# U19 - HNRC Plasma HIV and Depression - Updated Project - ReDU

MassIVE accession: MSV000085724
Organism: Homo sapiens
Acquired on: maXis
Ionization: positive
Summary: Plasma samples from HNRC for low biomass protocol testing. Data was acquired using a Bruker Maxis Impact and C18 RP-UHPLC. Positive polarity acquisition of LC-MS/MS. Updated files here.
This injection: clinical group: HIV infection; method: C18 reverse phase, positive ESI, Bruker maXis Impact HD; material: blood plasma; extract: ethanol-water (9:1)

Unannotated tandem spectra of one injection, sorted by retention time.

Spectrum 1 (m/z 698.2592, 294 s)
263.176 | 100
172.007 | 45
245.166 | 23
434.173 | 22
261.161 | 21
351.228 | 21
124.039 | 17
202.160 | 15
366.049 | 14
264.180 | 14
348.039 | 13
408.197 | 13
522.222 | 7
300.074 | 6
257.096 | 6
208.098 | 5
146.097 | 5
698.257 | 5
129.069 | 5
100.111 | 5
316.071 | 5
108.044 | 4
173.007 | 4
86.097 | 3
164.071 | 3
435.178 | 3
409.201 | 3
333.219 | 3
109.050 | 3
131.085 | 3
174.004 | 3
203.161 | 2
219.188 | 2
352.235 | 2
349.046 | 2
120.080 | 2

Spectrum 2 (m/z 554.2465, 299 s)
554.245 | 100
536.238 | 10
263.176 | 9
500.210 | 3
538.283 | 3
148.000 | 3
537.244 | 2
202.159 | 2
518.232 | 2
172.007 | 2
413.267 | 2
264.182 | 2
208.095 | 2
502.256 | 2
124.039 | 2
538.229 | 2
120.079 | 1
237.195 | 1

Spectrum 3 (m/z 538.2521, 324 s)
538.253 | 100
520.241 | 24
502.225 | 8
521.250 | 5
503.237 | 4

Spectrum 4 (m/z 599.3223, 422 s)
339.291 | 100
340.294 | 16
155.011 | 15
265.252 | 9
98.983 | 5
95.087 | 4
121.099 | 4
247.245 | 4
317.063 | 3

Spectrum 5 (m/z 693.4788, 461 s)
693.474 | 100
622.029 | 3

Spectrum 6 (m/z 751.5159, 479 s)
751.518 | 100
493.390 | 6
491.368 | 4
605.393 | 3
107.966 | 3

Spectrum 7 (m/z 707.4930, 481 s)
707.492 | 100
80.948 | 2
644.013 | 1

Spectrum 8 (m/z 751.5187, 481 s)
751.519 | 100
493.390 | 4
491.359 | 2

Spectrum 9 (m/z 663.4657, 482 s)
663.467 | 100
663.342 | 1

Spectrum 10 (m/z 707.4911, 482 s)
707.492 | 100
644.006 | 2

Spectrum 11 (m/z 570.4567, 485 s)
133.086 | 100
371.226 | 68
177.114 | 53
89.058 | 47
372.234 | 25
327.203 | 19
221.141 | 18
530.333 | 12
80.948 | 12

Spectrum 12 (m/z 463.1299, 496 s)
225.044 | 100
299.064 | 96
223.065 | 52
300.065 | 35
281.051 | 29
207.034 | 20
285.010 | 17
301.063 | 15
224.062 | 15
282.055 | 14
226.043 | 13
283.042 | 12
227.040 | 11
355.070 | 9
167.054 | 9
266.999 | 9
149.044 | 8
286.017 | 8
297.084 | 5
356.074 | 4
209.015 | 4
265.022 | 4
341.022 | 4
287.003 | 3
357.065 | 3
228.040 | 3
269.000 | 3
224.023 | 3

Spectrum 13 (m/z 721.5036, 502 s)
721.507 | 100
721.307 | 3

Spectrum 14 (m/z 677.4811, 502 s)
677.481 | 100
677.354 | 2

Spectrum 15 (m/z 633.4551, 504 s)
633.456 | 100
631.459 | 1
353.271 | 1

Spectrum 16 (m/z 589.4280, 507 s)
589.429 | 100
558.028 | 3
138.906 | 2
113.002 | 2
112.056 | 2

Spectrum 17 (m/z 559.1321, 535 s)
559.131 | 100
224.065 | 5
356.069 | 5
226.042 | 5
357.069 | 4
227.040 | 4
301.062 | 4
268.993 | 3
281.046 | 2
225.061 | 2
355.069 | 2
281.171 | 2
471.325 | 2
284.052 | 2
302.062 | 2
223.064 | 2
283.055 | 2

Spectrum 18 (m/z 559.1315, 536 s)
559.132 | 100
223.063 | 13
357.069 | 10
301.061 | 9
299.066 | 7
227.042 | 6
287.008 | 6
225.048 | 4
281.055 | 4
224.064 | 3
356.073 | 3
355.080 | 3
91.057 | 3
302.059 | 3
226.046 | 2

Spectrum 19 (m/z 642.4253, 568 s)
642.425 | 100
184.891 | 8
391.304 | 8
171.012 | 5
152.997 | 5
639.466 | 4

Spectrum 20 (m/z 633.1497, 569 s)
633.150 | 100
357.068 | 14
355.067 | 6
299.064 | 6
225.060 | 5
356.068 | 5
285.010 | 5
223.064 | 5
358.068 | 4
283.050 | 3
73.047 | 3
149.045 | 3
281.051 | 3
361.027 | 2
301.058 | 2
227.042 | 2
224.066 | 2
359.068 | 2
286.008 | 2
359.033 | 2
226.056 | 2
287.007 | 2
302.059 | 2
209.029 | 2
373.095 | 2
430.090 | 1
374.103 | 1
184.887 | 1
267.000 | 1
431.091 | 1
268.994 | 1
360.030 | 1
297.087 | 1
300.065 | 1
167.060 | 1
288.006 | 1

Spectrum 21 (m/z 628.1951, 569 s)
355.070 | 100
223.064 | 43
299.062 | 37
285.011 | 30
356.071 | 28
357.068 | 20
371.102 | 20
225.044 | 20
359.030 | 19
281.051 | 16
266.999 | 11
300.064 | 9
429.088 | 9
341.021 | 8
286.009 | 8
224.063 | 7
372.100 | 7
360.032 | 7
149.045 | 7
361.028 | 6
287.009 | 6
297.083 | 5
373.088 | 5
358.067 | 5
167.055 | 5
301.061 | 5
226.044 | 4
303.020 | 4
207.034 | 4
268.994 | 3
282.048 | 3
625.036 | 3
73.045 | 3
302.065 | 3
430.088 | 3
268.000 | 2

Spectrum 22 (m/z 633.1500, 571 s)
633.150 | 100
357.067 | 11
301.061 | 7
223.066 | 7
225.058 | 5
355.068 | 5
299.066 | 5
224.065 | 4
373.100 | 4
285.010 | 4
356.071 | 4
361.022 | 3
287.004 | 3
300.063 | 3
227.042 | 3
358.070 | 3
283.059 | 2
343.014 | 2
286.010 | 2
371.104 | 2
281.053 | 2
302.057 | 2
266.999 | 2
288.004 | 2
359.032 | 2
150.048 | 2
269.000 | 2
226.061 | 1
360.033 | 1
73.045 | 1
80.948 | 1
375.082 | 1
431.086 | 1
269.990 | 1
228.047 | 1
342.775 | 1

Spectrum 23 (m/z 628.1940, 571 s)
355.070 | 100
223.063 | 64
285.010 | 50
299.062 | 37
356.072 | 35
357.068 | 31
359.030 | 23
225.045 | 22
300.062 | 21
266.999 | 20
371.102 | 17
281.054 | 16
286.013 | 15
224.067 | 14
372.103 | 11
361.025 | 10
341.020 | 9
167.057 | 9
373.084 | 9
297.081 | 8
149.046 | 8
429.087 | 7
73.048 | 6
282.050 | 6
358.068 | 6
625.041 | 6
301.058 | 5
287.006 | 5
267.997 | 5
227.025 | 5
268.984 | 4
430.092 | 4
303.022 | 4
226.043 | 4
339.038 | 4
360.030 | 4

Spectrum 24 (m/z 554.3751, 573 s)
554.373 | 100
551.632 | 48
552.642 | 16
225.041 | 6
550.617 | 6
223.063 | 5
111.045 | 5
309.136 | 5
109.100 | 4
299.360 | 4
381.187 | 4

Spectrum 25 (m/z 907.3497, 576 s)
907.350 | 100
887.377 | 1
886.375 | 1
515.202 | 1

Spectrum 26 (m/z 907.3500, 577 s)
907.351 | 100
515.193 | 1
120.090 | 1

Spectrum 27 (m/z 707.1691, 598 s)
707.170 | 100
357.069 | 9
356.073 | 7
355.069 | 4
299.061 | 4
361.027 | 4
359.029 | 4
223.064 | 4
225.045 | 3
358.066 | 3
301.062 | 3
373.103 | 3
300.067 | 2
285.012 | 2
431.091 | 2
372.106 | 2
224.067 | 2
371.104 | 2
362.025 | 2
283.050 | 1
341.023 | 1
360.030 | 1
169.052 | 1
447.117 | 1
286.011 | 1
184.889 | 1
281.051 | 1
297.087 | 1
149.042 | 1
303.021 | 1
430.092 | 1
359.071 | 1
342.015 | 1
73.047 | 1
429.095 | 1
168.058 | 1

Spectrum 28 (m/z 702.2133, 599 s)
355.070 | 100
223.064 | 42
299.062 | 42
359.028 | 38
356.070 | 33
371.101 | 27
429.089 | 24
285.011 | 23
281.052 | 18
357.067 | 17
341.020 | 14
360.029 | 13
300.063 | 13
372.102 | 12
225.044 | 12
297.084 | 12
430.088 | 11
149.045 | 9
266.998 | 9
167.057 | 8
445.117 | 8
73.046 | 7
431.084 | 6
224.064 | 6
361.027 | 6
373.095 | 6
301.060 | 6
226.044 | 5
446.122 | 5
358.073 | 4
342.019 | 4
286.011 | 4
207.030 | 3
239.092 | 3
227.040 | 3
447.120 | 2

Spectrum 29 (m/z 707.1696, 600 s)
707.169 | 100
355.073 | 9
357.069 | 8
356.072 | 6
223.065 | 5
299.062 | 4
361.027 | 4
301.062 | 4
225.062 | 4
224.064 | 3
285.008 | 3
300.068 | 3
359.033 | 2
373.097 | 2
358.070 | 2
287.007 | 2
286.009 | 2
167.057 | 2
342.017 | 2
149.047 | 2
281.050 | 2
341.017 | 2
360.032 | 1
282.051 | 1
284.813 | 1
371.100 | 1
302.061 | 1
73.045 | 1
374.097 | 1
297.085 | 1
430.087 | 1
375.088 | 1
267.996 | 1
362.028 | 1
429.097 | 1
266.996 | 1

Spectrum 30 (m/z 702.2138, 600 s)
355.071 | 100
299.063 | 51
356.071 | 41
223.065 | 35
359.030 | 34
371.102 | 31
285.009 | 25
429.089 | 22
357.067 | 18
225.041 | 18
267.002 | 14
360.031 | 12
281.050 | 12
361.028 | 11
300.063 | 11
341.017 | 11
430.087 | 10
73.045 | 9
224.067 | 7
286.013 | 7
297.082 | 7
149.047 | 7
301.063 | 7
431.090 | 6
373.085 | 6
445.126 | 6
147.066 | 5
372.102 | 5
287.011 | 5
343.015 | 5
167.055 | 4
303.023 | 4
226.043 | 4
358.073 | 3
239.094 | 3
207.033 | 3

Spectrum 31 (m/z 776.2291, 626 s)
355.070 | 100
299.063 | 51
359.029 | 39
371.103 | 37
356.070 | 35
223.064 | 31
285.012 | 26
429.088 | 24
357.068 | 15
281.050 | 14
445.123 | 12
300.065 | 12
341.020 | 12
297.083 | 11
360.031 | 11
225.044 | 10
372.104 | 10
430.091 | 10
373.093 | 9
361.025 | 9
167.055 | 9
267.000 | 8
301.062 | 8
431.087 | 6
224.065 | 6
282.052 | 5
415.041 | 5
149.046 | 4
358.073 | 4
164.921 | 4
446.127 | 4
504.100 | 4
73.045 | 4
343.003 | 4
147.065 | 3
503.113 | 3

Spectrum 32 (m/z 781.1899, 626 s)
781.188 | 100
357.070 | 19
355.071 | 16
356.070 | 14
299.063 | 11
223.064 | 9
285.010 | 6
373.100 | 6
359.027 | 6
286.011 | 6
358.069 | 6
431.087 | 6
300.063 | 5
361.029 | 5
287.008 | 5
225.047 | 4
371.102 | 4
73.047 | 4
301.060 | 4
372.103 | 4
430.084 | 4
429.090 | 3
360.033 | 3
167.055 | 3
341.018 | 3
281.053 | 3
224.065 | 3
266.997 | 2
447.121 | 2
226.046 | 2
505.101 | 2
164.922 | 2
283.051 | 2
284.816 | 2
374.102 | 2
149.045 | 2

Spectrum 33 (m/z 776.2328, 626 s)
355.071 | 100
299.063 | 39
356.071 | 34
359.029 | 32
371.101 | 31
223.065 | 29
357.070 | 21
429.091 | 19
285.011 | 18
281.053 | 15
360.030 | 13
372.104 | 12
300.064 | 11
225.043 | 11
267.001 | 10
445.117 | 9
297.084 | 9
341.018 | 9
430.094 | 8
149.045 | 7
224.064 | 7
373.102 | 7
361.029 | 6
301.058 | 5
431.087 | 5
167.056 | 4
282.053 | 4
415.036 | 4
239.096 | 3
287.010 | 3
73.045 | 3
358.069 | 3
298.081 | 3
283.050 | 3
342.017 | 3
416.039 | 3

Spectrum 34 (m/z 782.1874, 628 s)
782.187 | 100
356.071 | 9
357.067 | 8
283.052 | 7
358.070 | 7
373.101 | 6
355.076 | 6
359.031 | 6
372.100 | 6
300.062 | 5
360.029 | 5
299.062 | 5
225.048 | 4
301.067 | 4
286.015 | 4
361.027 | 4
184.890 | 4
431.095 | 3
432.088 | 3
167.053 | 3
362.031 | 3
348.777 | 3
223.064 | 3
281.057 | 3
359.065 | 3
302.059 | 3
342.775 | 3
73.048 | 2
371.105 | 2
363.029 | 2
158.987 | 2
779.526 | 2
285.814 | 2

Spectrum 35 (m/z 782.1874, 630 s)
782.188 | 100
358.065 | 15
357.070 | 11
356.073 | 11
355.070 | 9
287.012 | 8
361.030 | 8
373.099 | 8
359.067 | 7
301.065 | 7
300.065 | 6
374.096 | 5
432.086 | 5
149.046 | 5
372.100 | 4

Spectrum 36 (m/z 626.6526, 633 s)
623.032 | 100
624.033 | 96
625.039 | 10
541.007 | 8
559.017 | 7
355.057 | 6
622.023 | 6
477.988 | 5
542.011 | 5
223.062 | 4
540.003 | 4
413.982 | 4
457.990 | 4
299.063 | 4
476.995 | 4
622.963 | 4
394.975 | 4
190.902 | 3
478.989 | 3
415.980 | 3
479.998 | 3
354.943 | 3
245.940 | 3
333.954 | 3
331.957 | 3
351.963 | 3
140.068 | 3
558.018 | 3
139.110 | 3
281.052 | 3
282.049 | 3
357.074 | 3
623.946 | 3

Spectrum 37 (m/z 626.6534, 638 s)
623.034 | 100
624.035 | 92
541.010 | 16
355.070 | 11
625.034 | 9
560.017 | 7
540.011 | 7
477.997 | 7
542.009 | 6
299.065 | 6
478.991 | 5
393.974 | 4
559.018 | 4
190.903 | 4
223.065 | 4
415.975 | 4
414.978 | 3
413.980 | 3
479.992 | 3
457.994 | 3
329.960 | 3
394.987 | 3
162.906 | 2
242.841 | 2
191.106 | 2
263.126 | 2
352.973 | 2

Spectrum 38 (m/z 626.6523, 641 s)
623.031 | 100
624.034 | 78
541.011 | 20
559.017 | 12
625.036 | 11
299.062 | 11
542.012 | 11
190.902 | 9
223.066 | 9
355.067 | 8
540.005 | 8
475.991 | 8
478.000 | 5
622.031 | 5
371.108 | 5
476.995 | 5
560.029 | 5
291.930 | 4
125.992 | 4
353.961 | 4
478.987 | 4
479.991 | 3
456.989 | 3
356.072 | 3
413.991 | 3
394.984 | 3
289.942 | 3
395.969 | 3
357.067 | 3
457.986 | 3
623.404 | 3
393.972 | 3
227.930 | 3

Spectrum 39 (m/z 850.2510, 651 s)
355.070 | 100
371.102 | 41
359.028 | 30
356.071 | 29
299.062 | 29
429.089 | 23
223.065 | 17
285.010 | 16
357.069 | 15
372.103 | 14
445.120 | 13
297.082 | 11
281.052 | 10
360.032 | 9
341.017 | 9
300.065 | 8
373.093 | 7
430.090 | 7
167.056 | 6
225.044 | 6
431.089 | 5
446.122 | 5
282.052 | 5
301.061 | 5
224.066 | 5
361.024 | 5
149.046 | 4
267.001 | 4
239.095 | 4
358.069 | 4
447.114 | 4
286.011 | 3
415.034 | 3
287.011 | 3
283.049 | 3
73.046 | 3

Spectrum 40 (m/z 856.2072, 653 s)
357.068 | 100
856.207 | 96
355.072 | 88
356.071 | 63
358.071 | 47
373.098 | 38
299.063 | 34
301.060 | 32
361.029 | 31
371.101 | 31
431.088 | 29
360.029 | 27
359.031 | 26
223.064 | 24
285.013 | 23
300.060 | 20
372.102 | 20
225.062 | 20
341.022 | 16
447.123 | 16
432.087 | 13
374.098 | 13
429.089 | 13
149.045 | 11
286.015 | 10
445.125 | 10
375.093 | 10
430.094 | 9
343.018 | 9
283.049 | 9
287.005 | 9
362.036 | 8
302.056 | 8
167.056 | 8
281.054 | 8
239.097 | 8
